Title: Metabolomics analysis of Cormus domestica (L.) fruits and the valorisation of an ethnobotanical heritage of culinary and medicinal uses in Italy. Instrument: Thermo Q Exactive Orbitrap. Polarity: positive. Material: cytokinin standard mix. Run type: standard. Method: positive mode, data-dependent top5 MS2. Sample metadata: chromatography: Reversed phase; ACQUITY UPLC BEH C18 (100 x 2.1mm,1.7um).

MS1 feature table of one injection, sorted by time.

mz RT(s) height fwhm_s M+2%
159.1166 648 7.2e5 5 -
451.3390 648 2.7e5 6 -
149.0229 649 1.3e6 4 -
400.3051 649 9.1e5 6 -
135.0802 649 8.4e5 3 -
85.0759 649 2.8e5 9 -
87.0831 649 2.4e5 5 -
287.1325 649 2.4e5 11 -
130.0555 649 2.1e5 6 -
274.9058 649 1.9e5 9 -
171.0737 649 3.4e5 27 -
130.9645 649 2.4e5 10 -
94.0650 649 2.3e5 10 -
103.0752 650 2.2e5 13 -
255.1489 650 2.1e5 6 -
235.9097 650 2.1e5 11 -
228.1956 651 8.0e5 6 -
363.2866 651 3.6e5 10 -
159.0157 651 2.9e5 110 -
135.9997 651 2.6e5 30 -
295.1515 651 2.6e5 25 -
142.0836 651 2.5e5 16 -
227.0886 651 2.5e5 12 -
619.4384 651 2.4e5 5 -
149.0062 652 7.3e5 19 -
263.2367 652 3.0e5 13 -
133.0292 652 2.4e5 28 -
315.1777 652 2.3e5 5 -
164.9465 652 2.3e5 11 -
167.0128 652 2.2e5 6 -
377.2116 653 1.0e6 6 -
267.1200 653 3.5e5 28 -
253.1044 653 3.2e5 73 -
131.0013 653 2.9e5 4 -
149.9718 653 2.8e5 17 -
152.0083 653 2.6e5 10 -
193.1308 653 2.4e5 6 -
106.0403 653 2.2e5 6 -
230.9660 653 2.2e5 13 -
130.0861 653 2.1e5 6 -
